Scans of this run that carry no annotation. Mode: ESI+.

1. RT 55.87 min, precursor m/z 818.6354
184.2380 / 9 | 631.8646 / 19 | 633.0225 / 34 | 633.8098 / 100 | 634.6554 / 5 | 677.9276 / 4 | 759.7532 / 4 | 760.8425 / 38 | 800.9055 / 6

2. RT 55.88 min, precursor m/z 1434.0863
563.5610 / 5 | 673.0435 / 5 | 673.8063 / 9 | 692.8921 / 11 | 700.8082 / 11 | 716.8325 / 88 | 718.8699 / 87 | 730.9003 / 14 | 732.8365 / 7 | 743.0728 / 10 | 745.0026 / 10 | 760.8749 / 100 | 762.9390 / 6 | 859.8947 / 9 | 881.7643 / 5 | 899.7416 / 24 | 901.8518 / 5 | 925.8323 / 5

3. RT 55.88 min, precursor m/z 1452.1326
717.8982 / 5 | 718.7885 / 100 | 719.8549 / 4 | 732.8353 / 14 | 734.7919 / 73 | 735.8533 / 5 | 748.7754 / 14 | 901.8788 / 5 | 917.9358 / 10 | 1393.4971 / 6

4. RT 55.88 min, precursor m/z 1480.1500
718.8677 / 94 | 719.8422 / 100 | 720.8571 / 20 | 732.8771 / 13 | 733.8534 / 11 | 734.8580 / 12 | 735.8629 / 8 | 744.8536 / 11 | 745.9094 / 16 | 760.8762 / 59 | 761.8603 / 73 | 762.8497 / 17 | 774.8730 / 10 | 775.8825 / 14 | 943.9733 / 7 | 944.9482 / 13 | 1420.4558 / 9 | 1421.4707 / 6

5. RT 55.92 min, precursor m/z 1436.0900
718.8232 / 100 | 719.8451 / 8 | 732.8716 / 10 | 761.7855 / 14 | 858.9041 / 6 | 884.9783 / 12 | 901.8811 / 6

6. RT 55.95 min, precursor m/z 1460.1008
603.6917 / 4 | 716.9206 / 11 | 719.0298 / 23 | 720.8569 / 5 | 722.9799 / 6 | 730.7620 / 4 | 742.9170 / 26 | 744.9462 / 8 | 760.0990 / 5 | 760.9280 / 100 | 761.7576 / 9 | 1265.0808 / 10

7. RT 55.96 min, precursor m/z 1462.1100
98.9890 / 5 | 111.0708 / 5 | 184.0732 / 100 | 215.7662 / 5 | 275.9191 / 5 | 308.0661 / 26 | 328.7829 / 5 | 368.6574 / 5 | 373.8513 / 5 | 546.4406 / 6 | 782.0837 / 5 | 832.7494 / 5 | 923.3380 / 5 | 1269.5938 / 6 | 1296.8923 / 9 | 1297.8706 / 13 | 1310.5157 / 7 | 1339.4968 / 5

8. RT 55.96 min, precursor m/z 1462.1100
308.2362 / 5 | 716.8347 / 6 | 718.9402 / 34 | 719.7899 / 5 | 743.9480 / 6 | 744.9465 / 27 | 746.8698 / 4 | 758.7339 / 5 | 759.9369 / 10 | 760.8611 / 16 | 761.9412 / 32 | 762.8307 / 8 | 884.8262 / 100 | 885.8895 / 56 | 927.7922 / 6

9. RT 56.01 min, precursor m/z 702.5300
311.2577 / 67 | 312.2612 / 100 | 313.2641 / 61 | 390.2780 / 7 | 391.2804 / 16 | 392.2829 / 11 | 684.5104 / 4

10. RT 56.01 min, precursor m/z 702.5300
390.4355 / 56 | 391.4418 / 100 | 392.4615 / 64 | 683.7922 / 10 | 684.7574 / 35

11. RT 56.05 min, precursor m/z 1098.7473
594.7727 / 13 | 612.8043 / 100 | 774.0994 / 5 | 774.9545 / 23 | 936.3865 / 16 | 937.1295 / 28 | 1081.2373 / 7

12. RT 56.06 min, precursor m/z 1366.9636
556.7194 / 21 | 709.0990 / 7 | 732.8955 / 5 | 752.8373 / 5 | 759.9426 / 6 | 761.0928 / 77 | 761.8284 / 26 | 785.1814 / 30 | 787.8649 / 29 | 808.7786 / 11 | 811.0148 / 68 | 1269.9840 / 100 | 1307.5608 / 18 | 1360.4104 / 27

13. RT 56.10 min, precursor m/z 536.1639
149.0450 / 48 | 167.0556 / 18 | 221.0844 / 10 | 223.0637 / 11 | 239.0950 / 7 | 281.0514 / 53 | 299.0620 / 100 | 340.3216 / 7 | 341.0180 / 7 | 344.9767 / 22 | 359.0290 / 17 | 415.0369 / 47

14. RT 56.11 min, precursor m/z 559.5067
233.2620 / 15 | 234.1407 / 5 | 427.7945 / 4 | 513.8696 / 4 | 523.6817 / 9 | 541.0182 / 12 | 541.7682 / 100

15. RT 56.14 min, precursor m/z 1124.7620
270.0146 / 4 | 466.3395 / 8 | 620.8040 / 24 | 638.8884 / 100 | 762.9445 / 45 | 780.9385 / 7 | 783.3123 / 6 | 784.9468 / 19 | 811.8029 / 22 | 891.9104 / 16 | 975.6333 / 11 | 1012.0997 / 12 | 1107.1614 / 38 | 1108.3368 / 26

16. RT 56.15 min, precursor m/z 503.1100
149.0449 / 92 | 167.0554 / 34 | 221.0842 / 20 | 239.0947 / 11 | 281.0511 / 49 | 299.0618 / 100 | 326.9657 / 5 | 341.0169 / 11 | 344.9763 / 39 | 359.0290 / 29 | 415.0366 / 82

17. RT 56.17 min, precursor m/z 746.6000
184.1095 / 100 | 185.2083 / 19 | 186.1997 / 7 | 605.7927 / 12 | 623.7552 / 5 | 703.7426 / 50

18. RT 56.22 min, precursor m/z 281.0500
121.1624 / 27 | 126.1266 / 48 | 137.1496 / 32 | 149.1182 / 23 | 150.1821 / 36 | 151.0766 / 32 | 155.1667 / 50 | 161.2003 / 13 | 169.1561 / 26 | 182.2290 / 15 | 195.2167 / 42 | 197.2072 / 30 | 207.2437 / 25 | 219.2134 / 32 | 225.1945 / 62 | 238.3028 / 30 | 239.2624 / 100 | 262.3080 / 35

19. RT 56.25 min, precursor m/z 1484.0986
601.7677 / 5 | 624.0314 / 7 | 693.6047 / 8 | 724.9684 / 6 | 725.8680 / 4 | 743.0161 / 5 | 748.9792 / 5 | 756.7652 / 4 | 760.9246 / 100 | 761.8534 / 76 | 769.9194 / 15 | 784.9071 / 14 | 884.7986 / 10 | 913.2006 / 7 | 1343.3210 / 7

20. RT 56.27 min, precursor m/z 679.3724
322.1699 / 37 | 537.8198 / 7 | 622.6292 / 4 | 623.6157 / 6 | 661.1482 / 9 | 662.4289 / 100

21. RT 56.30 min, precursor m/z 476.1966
149.0447 / 91 | 167.0553 / 37 | 209.0106 / 5 | 221.0840 / 87 | 225.0426 / 100 | 227.0223 / 5 | 239.0944 / 52 | 281.0508 / 29 | 285.0096 / 5 | 295.1029 / 36 | 299.0613 / 55 | 355.0686 / 7 | 369.1218 / 12

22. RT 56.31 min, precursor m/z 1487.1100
308.3721 / 15 | 602.9853 / 4 | 628.4711 / 12 | 718.9069 / 8 | 720.2606 / 9 | 726.7062 / 11 | 744.8577 / 4 | 760.9817 / 10 | 762.0339 / 16 | 763.9628 / 10 | 786.9245 / 6 | 788.1178 / 9 | 844.7960 / 4 | 884.8082 / 82 | 910.9186 / 100 | 1205.6606 / 5 | 1432.3412 / 10

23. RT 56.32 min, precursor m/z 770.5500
184.1644 / 100 | 185.0696 / 11 | 627.7856 / 10 | 628.7931 / 81 | 629.7740 / 70 | 711.7125 / 4

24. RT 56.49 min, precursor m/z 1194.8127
563.4521 / 17 | 619.5964 / 18 | 675.6073 / 42 | 729.4120 / 71 | 731.6542 / 67 | 785.4247 / 100 | 786.2859 / 6 | 787.8083 / 14 | 840.1763 / 8 | 841.0712 / 33 | 841.6891 / 90 | 843.8977 / 12 | 897.5255 / 65 | 898.4095 / 4 | 899.9285 / 12 | 953.7854 / 18

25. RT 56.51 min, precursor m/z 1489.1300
603.8667 / 21 | 703.8629 / 31 | 745.0238 / 31 | 758.7282 / 17 | 770.8374 / 32 | 786.9343 / 91 | 787.9531 / 61 | 788.9551 / 93 | 790.0121 / 32 | 828.2783 / 19 | 884.8730 / 55 | 885.9991 / 100 | 886.9751 / 28 | 911.1879 / 36 | 911.9725 / 71 | 912.9901 / 32 | 970.0710 / 65 | 1429.6748 / 16

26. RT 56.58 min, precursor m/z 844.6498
184.1336 / 100 | 184.8260 / 6 | 658.9739 / 8 | 659.8209 / 41 | 660.9528 / 6 | 661.9570 / 5 | 786.9237 / 67 | 827.0439 / 6

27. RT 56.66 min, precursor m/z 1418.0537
364.3763 / 11 | 577.7250 / 100 | 700.7593 / 42 | 718.7124 / 74 | 940.9452 / 17

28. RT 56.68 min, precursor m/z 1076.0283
323.3443 / 26 | 391.4433 / 26 | 499.5430 / 64 | 515.7001 / 47 | 538.7944 / 68 | 541.2784 / 32 | 589.8571 / 62 | 606.7946 / 18 | 646.6241 / 26 | 676.8420 / 27 | 734.8376 / 80 | 762.9957 / 100 | 791.0433 / 34 | 806.4592 / 44 | 807.3921 / 36 | 851.8184 / 26 | 959.8885 / 34 | 972.2344 / 21

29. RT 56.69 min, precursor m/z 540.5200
522.7217 / 100 | 523.4050 / 19

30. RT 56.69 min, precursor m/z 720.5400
184.0734 / 100 | 185.0768 / 16 | 186.0784 / 4 | 578.5228 / 4 | 579.5253 / 34

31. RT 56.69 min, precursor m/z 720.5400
184.1456 / 31 | 185.2195 / 6 | 577.7155 / 15 | 578.7073 / 71 | 579.7296 / 100

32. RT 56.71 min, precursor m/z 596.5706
482.7632 / 11 | 496.7359 / 5 | 520.7650 / 6 | 534.8086 / 4 | 536.7867 / 5 | 538.7097 / 41 | 540.5549 / 10 | 551.8186 / 5 | 553.6741 / 4 | 561.7202 / 7 | 577.8409 / 5 | 578.7197 / 100 | 579.8035 / 35

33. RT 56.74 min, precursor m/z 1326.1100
540.8270 / 7 | 760.7964 / 7 | 786.8466 / 100 | 787.8434 / 41 | 788.8644 / 28

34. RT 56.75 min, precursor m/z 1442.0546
364.4443 / 22 | 577.7013 / 100 | 583.8397 / 5 | 601.8096 / 37 | 700.9290 / 11 | 718.7205 / 64 | 724.7509 / 100 | 742.7299 / 34 | 786.9307 / 54 | 787.9423 / 10 | 788.9406 / 7 | 941.0790 / 17 | 965.1031 / 5

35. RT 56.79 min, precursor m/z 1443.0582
390.4391 / 20 | 577.7758 / 100 | 578.7275 / 12 | 579.7543 / 4 | 585.7781 / 6 | 718.7112 / 62 | 719.8049 / 8 | 724.9890 / 6 | 726.6842 / 74 | 786.8831 / 4 | 787.9492 / 7 | 967.0936 / 16

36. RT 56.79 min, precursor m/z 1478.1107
611.7980 / 8 | 691.9008 / 6 | 692.9403 / 6 | 718.8154 / 41 | 734.9061 / 5 | 744.9399 / 5 | 752.8340 / 11 | 760.9080 / 100 | 761.7802 / 5 | 774.9501 / 5 | 786.9011 / 14

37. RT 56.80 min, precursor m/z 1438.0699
577.7443 / 69 | 578.7679 / 100 | 579.7563 / 39 | 718.7475 / 39 | 719.7733 / 54 | 720.7959 / 30

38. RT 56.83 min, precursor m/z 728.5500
95.0855 / 8 | 109.1015 / 4 | 292.3008 / 6 | 293.3042 / 8 | 294.3093 / 4 | 337.2737 / 64 | 338.2771 / 100 | 339.2801 / 63 | 340.2933 / 7 | 390.2765 / 10 | 391.2802 / 16 | 392.2824 / 12

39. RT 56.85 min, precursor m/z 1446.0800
338.3943 / 4 | 390.3957 / 24 | 391.4485 / 16 | 577.6984 / 76 | 578.7125 / 100 | 579.7062 / 41 | 586.8414 / 4 | 718.7894 / 40 | 719.7344 / 49 | 720.7398 / 29 | 726.7301 / 33 | 727.7621 / 58 | 728.7263 / 38 | 788.8135 / 6 | 967.2062 / 8 | 968.1841 / 14 | 969.1360 / 13

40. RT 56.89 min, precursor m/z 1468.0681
390.4435 / 37 | 577.7654 / 82 | 601.7751 / 12 | 603.8634 / 6 | 609.7720 / 7 | 627.8109 / 18 | 700.8010 / 10 | 706.8622 / 5 | 718.7594 / 54 | 726.7572 / 9 | 732.8311 / 6 | 741.9758 / 6 | 742.8723 / 15 | 750.1393 / 13 | 750.8125 / 100 | 768.7524 / 16 | 786.8751 / 8 | 967.0112 / 17

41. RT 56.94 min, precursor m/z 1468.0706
390.4646 / 20 | 391.4628 / 5 | 577.9381 / 9 | 578.8385 / 14 | 579.7738 / 8 | 603.7749 / 100 | 611.8602 / 4 | 718.7902 / 8 | 719.7725 / 8 | 720.7047 / 5 | 726.8366 / 49 | 743.8176 / 7 | 744.8188 / 59 | 745.9338 / 4 | 750.8884 / 8 | 751.9132 / 23 | 752.8533 / 14 | 993.2201 / 9

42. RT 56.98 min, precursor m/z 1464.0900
577.7062 / 43 | 578.6964 / 63 | 579.7495 / 29 | 603.7109 / 49 | 604.7283 / 100 | 605.6978 / 50 | 718.0641 / 5 | 718.7382 / 27 | 719.7484 / 46 | 720.7944 / 22 | 744.8170 / 43 | 745.7597 / 64 | 746.7662 / 40

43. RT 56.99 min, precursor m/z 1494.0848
339.3377 / 9 | 390.4641 / 24 | 603.7755 / 80 | 627.7925 / 100 | 707.8334 / 9 | 726.7424 / 46 | 732.8424 / 17 | 733.8490 / 20 | 734.8021 / 39 | 744.7543 / 43 | 750.7877 / 77 | 760.8431 / 49 | 761.8940 / 13 | 768.0374 / 16 | 768.8260 / 87 | 776.9327 / 16 | 993.1277 / 16 | 1017.2074 / 9

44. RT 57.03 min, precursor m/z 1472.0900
390.4619 / 17 | 391.4173 / 9 | 586.7433 / 9 | 603.7346 / 74 | 604.7020 / 100 | 605.6953 / 52 | 726.7877 / 26 | 727.7789 / 60 | 728.8250 / 34 | 743.9743 / 6 | 744.8737 / 43 | 745.7516 / 70 | 746.7913 / 44 | 992.7961 / 7 | 994.2333 / 9 | 995.1588 / 22

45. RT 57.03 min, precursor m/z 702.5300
106.9197 / 6 | 184.0733 / 23 | 192.7775 / 7 | 209.9676 / 6 | 267.2861 / 10 | 311.2568 / 22 | 312.2607 / 26 | 313.2637 / 10 | 337.2725 / 52 | 338.2770 / 100 | 339.2803 / 58 | 340.2940 / 8 | 365.2633 / 13 | 366.2672 / 10 | 535.3237 / 15 | 561.5242 / 54 | 685.2612 / 7 | 685.4570 / 6

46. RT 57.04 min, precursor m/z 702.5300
364.4347 / 55 | 365.4499 / 73 | 366.4484 / 32 | 390.4685 / 16 | 391.4609 / 21 | 561.7498 / 100 | 683.8083 / 17 | 684.7675 / 30

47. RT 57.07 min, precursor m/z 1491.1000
603.7496 / 48 | 604.7761 / 100 | 605.7756 / 83 | 606.8090 / 24 | 744.8030 / 36 | 745.7967 / 75 | 746.9080 / 57 | 747.9164 / 24

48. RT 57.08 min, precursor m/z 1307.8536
495.0208 / 9 | 505.7141 / 8 | 618.1494 / 8 | 677.7127 / 8 | 692.9537 / 11 | 769.8663 / 7 | 786.8016 / 26 | 832.8857 / 8 | 929.1417 / 8 | 1015.2202 / 8 | 1016.3358 / 30 | 1017.1729 / 100 | 1192.4158 / 7 | 1196.4692 / 12 | 1252.2593 / 8 | 1264.1609 / 8 | 1276.1699 / 16 | 1290.2767 / 19

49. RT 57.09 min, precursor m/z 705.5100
184.1334 / 100 | 185.0701 / 16 | 367.4363 / 7 | 439.3455 / 8 | 563.8509 / 38 | 564.8215 / 28 | 593.3272 / 10 | 607.8459 / 18 | 645.8897 / 5 | 646.9138 / 5 | 647.7042 / 48 | 648.7826 / 9 | 649.6567 / 39 | 669.8724 / 5 | 686.8685 / 20 | 687.8324 / 37 | 688.8114 / 5

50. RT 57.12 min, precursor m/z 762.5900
184.1477 / 100 | 185.1228 / 23 | 186.0960 / 10

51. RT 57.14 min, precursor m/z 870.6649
184.1120 / 87 | 224.2595 / 18 | 559.8604 / 10 | 605.8591 / 12 | 629.7312 / 9 | 632.9810 / 9 | 684.8948 / 10 | 685.9066 / 100 | 687.9904 / 16 | 749.8119 / 11 | 757.9124 / 11 | 759.0007 / 18 | 783.7725 / 11 | 810.9050 / 14 | 811.8748 / 43 | 812.8654 / 86 | 852.9001 / 48 | 854.0743 / 10

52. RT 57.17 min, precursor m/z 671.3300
295.3667 / 36 | 340.1401 / 5 | 342.0771 / 13 | 540.7759 / 5 | 652.5363 / 6 | 654.3302 / 100

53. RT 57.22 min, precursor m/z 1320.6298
455.2845 / 10 | 521.3903 / 33 | 630.6660 / 5 | 671.5472 / 42 | 787.9626 / 25 | 859.1047 / 10 | 895.5353 / 7 | 997.0819 / 43 | 1028.1195 / 12 | 1029.0107 / 54 | 1030.1277 / 100 | 1031.3767 / 19 | 1152.0704 / 20 | 1247.2390 / 23 | 1258.5074 / 30 | 1303.4119 / 52

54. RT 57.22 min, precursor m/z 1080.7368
576.8058 / 34 | 594.7361 / 8 | 738.9766 / 7 | 900.9119 / 14 | 918.9331 / 12 | 1062.9849 / 100

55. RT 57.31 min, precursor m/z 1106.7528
441.6727 / 16 | 497.9939 / 12 | 532.4724 / 16 | 580.5724 / 15 | 602.9910 / 70 | 620.8539 / 44 | 688.8468 / 23 | 703.0376 / 36 | 750.8485 / 27 | 782.0046 / 25 | 849.6427 / 25 | 856.0618 / 33 | 903.8745 / 30 | 933.9622 / 25 | 938.1426 / 11 | 939.1189 / 22 | 945.0798 / 12 | 1089.0388 / 100

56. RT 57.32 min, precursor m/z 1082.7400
576.7156 / 11 | 577.7546 / 14 | 578.8292 / 16 | 740.9652 / 4 | 902.8857 / 10 | 920.9642 / 13 | 1064.3781 / 5 | 1065.0603 / 100

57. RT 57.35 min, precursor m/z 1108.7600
309.3246 / 47 | 335.2462 / 28 | 551.6220 / 43 | 620.9490 / 28 | 686.7594 / 40 | 784.9459 / 36 | 828.7913 / 21 | 907.2953 / 49 | 959.1327 / 23 | 971.3447 / 36 | 1023.3221 / 22 | 1025.2142 / 31 | 1049.1714 / 38 | 1050.3666 / 30 | 1051.3188 / 33 | 1065.1808 / 64 | 1079.3271 / 37 | 1091.4054 / 100

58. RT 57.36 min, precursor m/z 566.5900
510.5621 / 6 | 531.7512 / 6 | 547.6713 / 4 | 548.8391 / 59 | 549.7553 / 100

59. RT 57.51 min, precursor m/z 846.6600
184.0839 / 100 | 661.8512 / 17 | 828.8706 / 17

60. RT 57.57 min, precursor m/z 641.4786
356.3997 / 6 | 510.8380 / 5 | 529.5499 / 9 | 567.8187 / 12 | 568.9208 / 7 | 583.8138 / 6 | 584.8978 / 8 | 585.6430 / 59 | 605.0363 / 9 | 622.8911 / 91 | 623.8036 / 100 | 624.6497 / 26

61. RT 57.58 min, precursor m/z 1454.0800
363.4442 / 16 | 391.8148 / 6 | 486.5627 / 8 | 585.6245 / 11 | 586.8318 / 14 | 709.8763 / 14 | 718.8110 / 11 | 719.8401 / 17 | 726.7861 / 63 | 727.7488 / 100 | 728.7561 / 56 | 734.8598 / 17 | 735.8663 / 6 | 736.8003 / 6 | 748.8256 / 8 | 949.2423 / 6 | 950.1393 / 18 | 951.1749 / 25

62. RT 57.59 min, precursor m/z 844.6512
95.0852 / 4 | 104.1071 / 27 | 158.1177 / 4 | 184.0732 / 100 | 283.2635 / 8 | 505.3529 / 5 | 577.4764 / 5 | 659.5927 / 21 | 844.6450 / 11

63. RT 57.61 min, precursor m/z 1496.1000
363.3636 / 10 | 390.4314 / 9 | 603.7738 / 37 | 627.7086 / 15 | 628.7889 / 10 | 629.7731 / 100 | 726.7468 / 40 | 727.7914 / 9 | 734.7621 / 7 | 735.8783 / 8 | 744.7921 / 28 | 752.8627 / 28 | 760.8867 / 11 | 761.9280 / 12 | 768.8423 / 7 | 770.0858 / 16 | 770.8610 / 75 | 993.1387 / 29

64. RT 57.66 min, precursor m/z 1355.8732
570.1719 / 9 | 771.9012 / 8 | 784.1921 / 4 | 786.8846 / 35 | 787.9562 / 100 | 788.9336 / 8 | 1055.8877 / 6 | 1194.0228 / 12 | 1245.4946 / 4

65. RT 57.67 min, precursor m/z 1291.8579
366.3076 / 17 | 576.5850 / 16 | 607.3435 / 21 | 627.9343 / 32 | 659.8329 / 17 | 661.0063 / 18 | 675.8116 / 17 | 704.7080 / 14 | 749.9760 / 23 | 754.0106 / 17 | 769.0607 / 24 | 837.9968 / 22 | 872.8529 / 16 | 917.6980 / 16 | 1001.1271 / 100 | 1127.5321 / 19 | 1253.3376 / 22 | 1274.0951 / 25

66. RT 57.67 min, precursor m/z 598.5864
248.3016 / 10 | 478.7336 / 4 | 514.7324 / 4 | 540.7003 / 19 | 541.5608 / 7 | 542.5911 / 47 | 553.6799 / 6 | 564.8627 / 5 | 579.8779 / 12 | 580.7866 / 100 | 581.7706 / 7

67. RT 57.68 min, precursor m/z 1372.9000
541.6302 / 7 | 655.8743 / 5 | 760.8732 / 7 | 786.8339 / 25 | 787.8015 / 87 | 788.8601 / 100 | 789.9149 / 5 | 1132.9294 / 5 | 1314.9247 / 7 | 1355.3610 / 6

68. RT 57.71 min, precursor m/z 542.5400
256.2630 / 6 | 257.2665 / 11 | 258.2705 / 4 | 266.2838 / 9 | 267.2874 / 15 | 268.2901 / 7 | 284.2944 / 13 | 285.2979 / 26 | 286.3010 / 14 | 303.3085 / 6 | 506.5204 / 7 | 523.5248 / 9 | 524.5303 / 100

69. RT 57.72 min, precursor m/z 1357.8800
368.3504 / 8 | 587.9258 / 8 | 657.1011 / 10 | 668.0151 / 16 | 668.8588 / 13 | 718.8509 / 47 | 772.1133 / 8 | 774.9167 / 100 | 787.0457 / 13 | 787.9500 / 15 | 788.8408 / 10 | 789.8130 / 9 | 991.2214 / 13 | 1017.0801 / 12 | 1067.0938 / 10 | 1153.3755 / 17 | 1155.2677 / 17 | 1326.3937 / 12

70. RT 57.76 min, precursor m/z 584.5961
422.7341 / 4 | 464.7180 / 4 | 468.6708 / 14 | 478.8532 / 4 | 482.6604 / 12 | 496.7187 / 10 | 506.8013 / 4 | 510.7519 / 12 | 522.7852 / 5 | 524.7391 / 15 | 538.8595 / 14 | 566.8080 / 100 | 567.8007 / 5

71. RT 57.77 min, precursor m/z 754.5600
363.4304 / 16 | 364.4238 / 28 | 365.4314 / 17 | 390.4436 / 64 | 391.4219 / 100 | 392.4238 / 56 | 735.8325 / 5 | 736.8168 / 37

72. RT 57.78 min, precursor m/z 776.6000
184.1529 / 100 | 185.1977 / 22 | 186.1452 / 5 | 652.7700 / 5 | 732.7509 / 20 | 733.7471 / 9

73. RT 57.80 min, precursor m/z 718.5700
184.1450 / 100 | 184.8435 / 6 | 478.5485 / 11 | 577.7200 / 90

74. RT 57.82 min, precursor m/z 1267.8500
302.0724 / 18 | 383.3851 / 13 | 516.3759 / 50 | 550.5523 / 24 | 623.7672 / 32 | 655.6442 / 26 | 788.9255 / 49 | 851.1027 / 15 | 928.4254 / 42 | 976.5406 / 56 | 1069.4355 / 100 | 1087.2445 / 13 | 1143.8127 / 64 | 1191.4850 / 49 | 1208.1390 / 38 | 1211.0271 / 14 | 1236.2311 / 23 | 1250.0359 / 58

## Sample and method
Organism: Homo sapiens
Instrument: LTQ Orbitrap Velos
Time: 12 h
Treatment: mock infection
Material: primary human airway epithelial cells
Method: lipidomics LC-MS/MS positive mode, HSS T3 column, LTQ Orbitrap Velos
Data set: Primary human airway epithelial cells lipidome response to an icMERS coronavirus MHAE003
